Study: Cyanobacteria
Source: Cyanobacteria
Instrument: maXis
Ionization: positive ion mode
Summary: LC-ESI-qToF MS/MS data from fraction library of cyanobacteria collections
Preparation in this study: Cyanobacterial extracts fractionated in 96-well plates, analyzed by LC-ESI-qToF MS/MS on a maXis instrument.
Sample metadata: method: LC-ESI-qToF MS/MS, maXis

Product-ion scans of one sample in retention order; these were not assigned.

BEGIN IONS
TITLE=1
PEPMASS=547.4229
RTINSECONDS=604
131.084 21
291.192 67
292.193 18
293.211 41
311.260 23
313.272 100
529.420 35
531.443 38
545.400 21
545.450 69
END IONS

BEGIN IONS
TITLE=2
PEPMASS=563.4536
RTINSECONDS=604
163.148 14
243.206 28
261.221 32
285.241 100
313.274 18
335.258 69
336.258 19
545.455 27
547.438 21
561.321 14
END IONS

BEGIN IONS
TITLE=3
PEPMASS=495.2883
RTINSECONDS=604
159.011 61
185.139 65
226.953 52
349.173 50
358.159 53
454.208 46
461.432 52
492.544 90
493.301 100
493.409 78
END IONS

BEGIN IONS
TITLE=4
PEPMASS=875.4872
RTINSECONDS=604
299.071 43
337.173 50
497.305 38
537.299 43
551.279 70
573.259 51
761.479 45
807.518 100
808.522 57
829.499 67
END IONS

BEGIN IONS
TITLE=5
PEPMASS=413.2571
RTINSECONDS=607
118.942 29
204.971 26
241.079 44
275.046 26
301.143 60
319.227 38
363.363 28
387.209 26
410.470 100
411.472 46
END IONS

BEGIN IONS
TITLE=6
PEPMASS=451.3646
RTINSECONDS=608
155.104 15
243.942 18
267.123 16
301.145 15
306.747 15
321.117 22
413.267 100
413.324 18
414.268 25
449.342 31
END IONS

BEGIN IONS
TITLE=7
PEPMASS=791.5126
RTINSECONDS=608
239.237 5
313.275 13
317.207 7
475.323 5
497.309 100
498.311 30
499.313 5
535.287 38
536.291 14
569.327 6
END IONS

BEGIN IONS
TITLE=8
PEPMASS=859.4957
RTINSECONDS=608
259.080 4
339.190 6
497.305 9
535.282 8
791.525 100
792.530 37
793.534 12
794.529 5
813.512 8
814.511 5
END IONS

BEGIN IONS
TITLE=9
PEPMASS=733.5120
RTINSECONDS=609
107.055 67
239.232 68
307.151 68
308.187 67
345.196 75
385.235 78
541.377 100
636.915 70
730.475 70
731.399 72
END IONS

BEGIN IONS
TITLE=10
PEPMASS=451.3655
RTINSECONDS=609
205.091 27
323.238 31
375.295 25
393.312 24
413.266 100
414.271 27
428.021 23
448.271 25
449.197 30
449.291 46
END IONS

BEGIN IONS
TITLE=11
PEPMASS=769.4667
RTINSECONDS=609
285.244 23
313.270 24
335.251 32
491.259 83
492.257 65
493.266 35
519.292 100
520.295 29
587.459 36
588.467 37
END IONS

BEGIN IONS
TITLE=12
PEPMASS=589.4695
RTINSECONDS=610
133.100 26
147.115 28
241.194 25
259.206 79
260.212 47
313.273 100
333.242 97
334.248 31
586.446 28
587.456 39
END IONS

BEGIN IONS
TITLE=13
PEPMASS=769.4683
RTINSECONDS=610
174.127 26
203.066 27
226.954 47
313.274 57
362.921 33
491.262 100
492.272 67
519.288 34
587.460 27
767.526 30
END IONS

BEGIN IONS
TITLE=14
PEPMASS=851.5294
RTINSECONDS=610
315.103 60
377.235 41
384.175 69
385.192 45
390.232 44
497.307 56
627.457 100
628.475 57
836.458 46
849.579 73
END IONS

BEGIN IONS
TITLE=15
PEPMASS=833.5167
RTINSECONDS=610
226.944 60
313.270 73
349.238 55
497.311 69
587.462 85
605.475 52
705.422 100
769.484 56
787.480 66
831.504 99
END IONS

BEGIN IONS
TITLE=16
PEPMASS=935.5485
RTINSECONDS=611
147.117 31
226.950 100
283.263 34
362.916 53
408.119 29
522.595 28
659.373 29
773.516 40
833.532 39
933.573 33
END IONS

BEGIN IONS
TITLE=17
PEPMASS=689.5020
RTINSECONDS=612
131.093 60
135.003 54
197.118 57
200.127 56
215.053 100
421.036 64
498.859 54
509.464 56
686.722 67
687.537 56
END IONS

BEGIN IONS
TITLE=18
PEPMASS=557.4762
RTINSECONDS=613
197.973 16
226.950 15
279.193 100
280.194 15
553.865 15
554.369 48
554.546 17
554.877 23
555.367 20
555.559 20
END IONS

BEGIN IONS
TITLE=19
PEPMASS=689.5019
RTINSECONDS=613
109.029 62
158.964 74
170.157 76
267.076 68
409.099 78
443.875 74
467.369 68
565.170 62
685.979 65
687.510 100
END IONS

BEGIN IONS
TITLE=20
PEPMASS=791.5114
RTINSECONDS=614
164.922 17
226.951 24
313.270 38
315.186 29
428.295 22
448.960 18
535.287 23
697.457 18
726.509 17
789.509 100
END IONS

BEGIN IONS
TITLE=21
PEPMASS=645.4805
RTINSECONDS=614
173.084 9
192.067 10
199.131 9
227.180 10
257.098 11
283.258 9
348.306 10
507.895 9
643.443 9
645.490 100
END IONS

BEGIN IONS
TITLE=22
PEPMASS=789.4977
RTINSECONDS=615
226.948 8
313.270 8
315.193 7
497.311 13
498.319 7
515.891 6
533.268 9
785.512 6
786.541 9
789.509 100
END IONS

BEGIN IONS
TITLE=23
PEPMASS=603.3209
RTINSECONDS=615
132.969 37
158.966 39
167.147 37
285.242 64
501.261 42
531.289 36
534.262 83
585.906 42
600.451 46
601.466 100
END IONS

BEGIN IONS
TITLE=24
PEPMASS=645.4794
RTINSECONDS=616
131.068 87
167.976 75
308.141 94
471.128 81
497.968 83
507.142 84
631.277 79
631.627 81
643.322 76
643.377 100
END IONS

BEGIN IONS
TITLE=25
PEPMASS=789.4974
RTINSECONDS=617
226.948 12
313.279 15
314.273 14
315.195 36
497.307 100
498.308 40
533.272 35
534.275 13
719.467 53
720.477 26
END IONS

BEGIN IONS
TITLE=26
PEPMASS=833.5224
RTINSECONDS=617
385.187 18
401.135 20
427.276 22
497.309 100
498.311 28
577.296 64
579.333 22
587.464 30
767.548 19
831.536 21
END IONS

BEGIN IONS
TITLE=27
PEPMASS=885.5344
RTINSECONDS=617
427.304 16
430.912 11
475.103 11
481.552 13
548.245 11
821.598 11
825.538 22
869.562 13
883.619 12
885.547 100
END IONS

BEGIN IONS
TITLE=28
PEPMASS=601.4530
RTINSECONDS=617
219.182 51
226.951 55
313.277 48
427.292 49
430.146 47
461.242 60
501.269 55
527.838 46
598.353 70
599.506 100
END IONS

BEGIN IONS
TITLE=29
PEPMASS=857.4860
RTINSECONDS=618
337.172 12
441.249 12
455.313 14
628.457 16
719.468 38
720.473 24
721.459 11
789.507 100
790.512 60
791.510 34
END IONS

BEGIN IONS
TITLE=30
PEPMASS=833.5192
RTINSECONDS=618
172.120 30
219.173 57
301.100 28
313.281 38
427.282 31
430.903 32
497.305 100
731.529 35
733.435 27
831.522 48
END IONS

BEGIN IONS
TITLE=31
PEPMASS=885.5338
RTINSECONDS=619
226.951 64
473.111 100
480.547 57
481.564 83
577.272 58
591.255 81
719.461 66
815.540 61
854.547 56
883.486 56
END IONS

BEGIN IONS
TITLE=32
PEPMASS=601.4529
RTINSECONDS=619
135.043 47
185.085 44
243.948 41
306.193 43
335.244 41
531.287 44
598.396 62
598.908 100
599.371 55
599.518 59
END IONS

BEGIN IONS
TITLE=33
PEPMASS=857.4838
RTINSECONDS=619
441.257 14
497.314 23
627.458 18
719.472 37
720.477 24
721.479 12
789.514 100
790.514 51
791.524 32
811.487 12
END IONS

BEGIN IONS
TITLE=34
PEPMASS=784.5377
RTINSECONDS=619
226.954 20
315.192 15
497.310 72
533.272 28
587.468 24
605.480 24
653.392 14
681.424 12
719.469 100
720.475 26
END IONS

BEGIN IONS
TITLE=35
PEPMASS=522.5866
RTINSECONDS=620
158.963 55
226.956 64
270.309 79
272.324 54
273.326 52
455.298 85
519.323 100
520.568 89
520.584 56
520.598 58
END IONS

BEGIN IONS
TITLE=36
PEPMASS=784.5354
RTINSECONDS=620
313.270 19
315.194 41
427.280 16
497.310 100
515.887 19
533.272 29
608.522 20
609.528 17
719.470 20
720.469 21
END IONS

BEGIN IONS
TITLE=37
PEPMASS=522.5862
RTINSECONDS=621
139.044 52
199.129 67
249.007 59
270.313 71
316.934 56
406.027 64
454.233 52
490.817 67
519.334 54
520.582 100
END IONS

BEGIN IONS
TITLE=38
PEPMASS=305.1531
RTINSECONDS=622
107.034 67
200.862 72
206.080 65
212.232 86
217.117 61
253.048 65
263.238 100
285.271 61
END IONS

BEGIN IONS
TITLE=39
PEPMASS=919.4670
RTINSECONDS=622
158.967 60
277.145 63
294.933 91
329.249 100
377.309 62
469.272 58
583.253 79
584.264 82
675.322 80
676.338 83
END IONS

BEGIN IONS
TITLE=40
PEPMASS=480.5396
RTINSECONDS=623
151.148 81
172.112 96
257.299 72
259.113 72
269.001 74
301.214 78
310.808 79
401.214 84
440.136 67
441.301 100
END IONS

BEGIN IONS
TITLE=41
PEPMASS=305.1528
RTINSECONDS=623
207.095 57
212.232 70
235.938 98
280.057 100
294.068 67
296.324 65
302.122 71
303.161 60
303.194 75
END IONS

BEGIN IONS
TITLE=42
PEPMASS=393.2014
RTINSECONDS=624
149.023 59
158.963 59
172.133 100
181.033 75
225.113 77
226.952 59
227.958 87
256.732 87
335.265 78
347.183 52
END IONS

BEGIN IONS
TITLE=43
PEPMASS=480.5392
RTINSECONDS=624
209.041 45
232.130 51
256.315 41
340.347 40
363.324 37
391.144 39
440.279 45
441.297 100
442.337 38
444.306 38
END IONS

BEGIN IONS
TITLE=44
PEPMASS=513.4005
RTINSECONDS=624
226.954 91
243.942 70
261.050 50
473.103 83
474.460 60
495.437 61
510.374 71
510.585 100
510.836 83
511.323 55
END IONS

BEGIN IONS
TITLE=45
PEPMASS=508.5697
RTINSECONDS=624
172.117 100
184.214 51
217.105 61
257.303 58
282.315 50
389.863 50
469.953 50
471.091 51
476.787 49
492.431 73
END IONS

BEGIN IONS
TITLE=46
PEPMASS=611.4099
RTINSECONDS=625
230.146 100
259.205 74
335.258 80
343.294 92
474.930 79
485.373 100
527.221 82
590.046 84
597.487 93
609.363 77
END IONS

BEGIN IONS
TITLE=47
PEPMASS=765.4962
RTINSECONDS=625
226.952 100
285.867 59
469.281 86
470.276 89
498.900 59
498.937 56
507.408 80
583.439 63
587.476 74
763.514 63
END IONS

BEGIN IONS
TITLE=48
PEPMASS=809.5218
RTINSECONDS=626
185.041 22
497.308 65
498.310 29
570.329 22
721.448 100
722.452 39
723.449 22
745.493 23
791.529 26
807.537 20
END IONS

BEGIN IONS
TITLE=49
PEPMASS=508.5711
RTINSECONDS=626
166.094 100
217.099 83
228.089 78
232.106 86
374.874 84
436.345 76
439.158 84
491.398 86
502.427 86
505.268 92
END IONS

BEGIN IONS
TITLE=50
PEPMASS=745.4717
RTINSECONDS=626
153.132 36
228.952 36
283.230 36
367.755 39
467.259 100
468.263 40
519.293 38
520.295 45
563.469 54
743.433 51
END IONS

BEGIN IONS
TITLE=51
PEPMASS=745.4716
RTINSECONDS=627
283.224 8
285.251 8
467.264 30
468.260 6
469.279 8
519.292 16
520.292 9
521.292 6
743.451 6
745.482 100
END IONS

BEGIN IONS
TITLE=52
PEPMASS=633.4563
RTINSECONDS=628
150.126 65
158.961 62
226.954 100
362.928 88
430.912 95
471.109 48
498.908 48
593.271 49
598.387 47
631.470 50
END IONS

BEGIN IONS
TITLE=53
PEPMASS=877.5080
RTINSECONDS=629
553.300 51
575.279 26
583.250 43
584.255 26
721.448 26
809.531 73
810.532 32
831.515 26
832.517 35
875.456 100
END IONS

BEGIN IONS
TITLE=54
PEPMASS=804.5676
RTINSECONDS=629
226.957 24
313.270 55
373.117 27
497.309 50
569.327 41
589.478 21
591.499 27
669.413 23
693.442 30
721.449 100
END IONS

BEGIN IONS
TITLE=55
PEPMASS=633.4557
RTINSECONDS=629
158.967 27
189.161 12
226.949 26
227.012 12
243.118 12
351.727 12
362.925 32
430.916 42
617.433 13
633.464 100
END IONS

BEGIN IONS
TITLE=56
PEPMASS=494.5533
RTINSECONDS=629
158.964 61
226.952 100
270.974 43
357.149 43
362.956 40
427.271 70
455.319 86
491.297 53
491.354 41
492.553 82
END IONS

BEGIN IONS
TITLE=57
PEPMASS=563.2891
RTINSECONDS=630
158.961 54
226.950 97
294.941 44
362.924 45
535.265 54
535.298 52
560.499 100
561.398 70
561.443 54
561.497 75
END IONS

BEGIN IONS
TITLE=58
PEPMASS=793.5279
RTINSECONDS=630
243.083 36
313.282 45
335.265 44
493.261 37
497.310 100
498.309 50
522.600 43
537.304 69
790.516 40
791.524 72
END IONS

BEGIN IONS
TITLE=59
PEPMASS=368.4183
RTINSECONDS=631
135.054 53
150.129 60
159.118 77
165.019 100
231.103 54
245.069 56
264.138 59
310.309 53
320.873 61
324.322 94
END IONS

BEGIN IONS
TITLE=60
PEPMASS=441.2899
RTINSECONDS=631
158.955 4
270.121 5
291.238 5
310.004 5
315.146 5
371.179 10
438.238 5
438.434 5
439.495 4
441.296 100
END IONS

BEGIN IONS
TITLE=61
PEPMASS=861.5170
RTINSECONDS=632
441.298 100
442.302 34
443.304 22
522.596 17
537.301 18
793.543 92
794.549 37
795.541 17
815.524 17
859.543 18
END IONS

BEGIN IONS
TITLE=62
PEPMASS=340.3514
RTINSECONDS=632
205.084 84
219.132 100
256.056 60
323.136 66
338.115 60
END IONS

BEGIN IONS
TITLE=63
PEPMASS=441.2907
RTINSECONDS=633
225.196 26
264.044 26
283.244 29
325.318 26
353.392 27
357.164 27
371.155 44
394.230 27
439.278 100
439.506 29
END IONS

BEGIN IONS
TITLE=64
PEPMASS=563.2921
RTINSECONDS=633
142.937 86
158.963 76
226.952 85
294.937 66
362.924 62
435.256 85
447.225 88
560.501 100
561.366 72
561.396 97
END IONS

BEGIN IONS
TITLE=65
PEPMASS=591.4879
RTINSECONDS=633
159.128 7
164.920 8
173.074 17
243.217 7
262.220 8
313.276 10
335.257 11
525.298 10
573.486 6
589.443 100
END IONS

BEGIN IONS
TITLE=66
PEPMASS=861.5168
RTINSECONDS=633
315.154 9
441.297 100
442.301 18
443.299 7
497.312 7
522.599 5
793.545 46
794.548 27
795.548 6
859.534 9
END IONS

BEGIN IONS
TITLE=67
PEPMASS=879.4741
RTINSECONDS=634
226.951 46
471.099 71
473.100 91
497.299 59
553.286 40
553.322 44
583.258 100
682.424 70
809.542 45
877.510 47
END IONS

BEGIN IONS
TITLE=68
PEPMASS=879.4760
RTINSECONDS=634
471.092 28
473.106 17
583.249 29
623.241 16
681.415 30
682.414 24
793.536 20
809.535 23
810.543 22
879.487 100
END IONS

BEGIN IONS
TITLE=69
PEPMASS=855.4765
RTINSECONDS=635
315.160 8
441.298 100
442.301 25
611.458 4
629.482 9
675.433 4
793.551 5
837.475 5
839.497 9
853.590 5
END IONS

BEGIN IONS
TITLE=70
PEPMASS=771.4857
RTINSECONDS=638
157.088 26
158.969 47
226.949 69
243.082 51
430.912 33
441.302 33
493.274 100
519.292 27
520.298 28
769.510 33
END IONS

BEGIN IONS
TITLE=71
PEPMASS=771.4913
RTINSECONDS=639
158.989 7
226.949 19
362.924 6
430.914 8
493.277 32
494.282 7
498.898 12
519.294 14
566.893 6
771.499 100
END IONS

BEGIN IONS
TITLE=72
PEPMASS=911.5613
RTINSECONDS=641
226.950 3
494.565 3
631.327 8
632.338 4
683.362 4
684.368 2
749.515 3
750.518 3
908.510 2
911.569 100
END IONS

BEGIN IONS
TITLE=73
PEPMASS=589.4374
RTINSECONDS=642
164.920 33
173.080 14
184.894 6
186.086 9
210.939 5
353.263 5
525.304 5
571.368 5
587.487 6
589.444 100
END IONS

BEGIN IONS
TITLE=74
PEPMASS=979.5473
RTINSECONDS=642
226.952 14
279.188 11
441.296 10
443.303 12
911.566 100
911.680 13
912.571 47
913.575 21
933.556 12
979.555 11
END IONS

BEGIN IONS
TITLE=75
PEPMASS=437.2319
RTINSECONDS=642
114.014 6
184.887 10
235.063 7
300.955 7
315.106 6
320.861 6
371.162 8
383.163 6
389.184 6
437.236 100
END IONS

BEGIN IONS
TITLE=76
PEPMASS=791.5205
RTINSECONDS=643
313.277 1
317.208 3
371.169 1
441.293 2
497.310 12
498.307 3
535.285 4
536.289 2
789.467 1
791.529 100
END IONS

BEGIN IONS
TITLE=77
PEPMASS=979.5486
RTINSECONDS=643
145.065 10
242.924 11
441.299 20
558.503 11
631.329 16
911.567 100
912.571 65
913.576 36
914.578 16
977.580 14
END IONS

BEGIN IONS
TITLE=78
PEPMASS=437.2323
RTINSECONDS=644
94.026 7
184.891 8
188.987 8
243.948 7
251.229 8
252.878 8
371.158 7
435.141 8
435.293 11
437.235 100
END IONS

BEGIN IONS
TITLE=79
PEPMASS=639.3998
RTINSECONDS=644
255.230 17
265.957 18
283.264 45
284.261 21
431.923 20
512.390 15
569.312 16
637.387 16
637.601 15
639.407 100
END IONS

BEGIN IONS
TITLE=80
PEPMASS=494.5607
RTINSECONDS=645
226.953 16
289.176 10
294.946 11
430.935 12
455.317 18
485.331 11
491.293 11
492.548 11
492.660 10
494.564 100
END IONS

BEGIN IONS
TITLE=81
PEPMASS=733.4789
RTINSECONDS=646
149.135 9
226.949 24
243.090 9
243.941 10
285.238 11
299.133 8
469.273 29
505.273 12
538.505 10
733.487 100
END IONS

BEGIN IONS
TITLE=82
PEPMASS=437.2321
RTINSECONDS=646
243.944 11
315.159 12
320.859 11
329.260 10
371.161 16
371.243 10
372.167 18
402.258 10
435.286 11
437.234 100
END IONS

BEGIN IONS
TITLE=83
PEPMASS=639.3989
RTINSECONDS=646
221.122 31
231.204 26
255.228 42
283.260 53
311.287 30
441.297 36
513.401 32
636.391 32
636.440 36
637.366 100
END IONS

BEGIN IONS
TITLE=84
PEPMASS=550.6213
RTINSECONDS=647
130.159 18
228.022 17
247.208 16
280.260 18
298.346 18
321.247 16
481.262 16
506.317 34
507.332 17
550.625 100
END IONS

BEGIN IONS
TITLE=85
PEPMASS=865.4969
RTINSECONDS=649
441.295 7
442.298 9
519.293 22
521.299 7
559.308 5
797.516 100
798.520 57
799.521 19
800.531 5
820.487 3
END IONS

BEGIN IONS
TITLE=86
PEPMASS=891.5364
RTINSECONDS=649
313.268 18
469.338 19
471.278 16
583.256 16
767.357 41
768.369 43
819.543 23
820.573 18
887.562 17
891.540 100
END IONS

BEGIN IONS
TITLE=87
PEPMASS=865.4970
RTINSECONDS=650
441.296 4
442.292 5
519.293 19
520.297 8
797.517 100
798.520 57
799.521 21
819.497 5
865.506 3
END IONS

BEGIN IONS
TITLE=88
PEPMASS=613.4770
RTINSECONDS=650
133.104 9
145.101 11
175.152 9
261.219 7
333.240 9
335.257 20
337.274 14
595.469 11
611.415 11
613.483 100
END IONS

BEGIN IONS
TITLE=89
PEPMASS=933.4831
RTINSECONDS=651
161.121 3
308.100 3
519.288 16
520.297 7
521.298 4
797.517 100
798.522 54
799.520 13
800.535 6
893.428 4
END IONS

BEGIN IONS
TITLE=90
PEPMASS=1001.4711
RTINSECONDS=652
519.288 29
520.299 16
559.281 17
560.287 22
797.508 100
798.520 67
799.517 28
819.499 21
955.478 23
999.681 16
END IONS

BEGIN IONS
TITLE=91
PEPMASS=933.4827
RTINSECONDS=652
393.308 5
519.292 13
520.300 5
522.596 8
683.378 5
797.512 100
798.517 41
799.519 19
929.653 6
931.588 5
END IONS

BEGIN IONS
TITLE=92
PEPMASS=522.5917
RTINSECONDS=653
102.121 21
142.902 55
149.061 22
270.243 36
320.785 25
455.185 24
456.193 29
503.184 31
520.437 100
521.047 38
END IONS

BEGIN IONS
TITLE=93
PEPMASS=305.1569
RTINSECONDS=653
114.036 55
135.079 75
212.183 69
249.110 58
303.022 64
303.061 100
303.110 51
END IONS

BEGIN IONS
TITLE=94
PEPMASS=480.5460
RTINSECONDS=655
148.947 15
165.997 12
218.015 11
307.044 11
314.981 16
336.998 10
433.097 13
441.064 100
442.070 22
477.044 14
END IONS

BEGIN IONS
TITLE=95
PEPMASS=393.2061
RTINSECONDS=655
138.018 87
172.027 77
184.793 87
226.833 85
313.015 100
329.071 79
376.951 87
390.100 100
390.890 81
390.985 83
END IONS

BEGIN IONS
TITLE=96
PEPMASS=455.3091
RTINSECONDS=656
174.925 100
208.934 47
314.993 75
320.879 51
337.678 59
370.969 73
420.034 47
452.971 93
453.031 51
453.062 63
END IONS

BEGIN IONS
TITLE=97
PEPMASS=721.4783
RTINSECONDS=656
158.878 47
183.080 32
226.834 35
301.821 33
441.009 100
441.058 36
442.022 41
447.674 43
455.073 47
521.031 32
END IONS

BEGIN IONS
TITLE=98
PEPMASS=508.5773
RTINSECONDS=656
140.981 26
142.864 27
242.804 32
357.970 34
370.973 28
439.933 37
441.063 100
443.060 31
506.303 35
507.063 98
END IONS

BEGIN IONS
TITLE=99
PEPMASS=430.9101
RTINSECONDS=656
148.944 51
209.944 11
226.833 100
259.918 10
271.007 10
311.865 10
428.058 10
428.979 13
429.030 16
429.084 20
END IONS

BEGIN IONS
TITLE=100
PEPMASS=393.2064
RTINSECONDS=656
170.071 94
226.827 96
227.853 89
229.127 100
239.115 94
277.038 85
305.707 87
350.074 96
352.975 100
366.091 98
END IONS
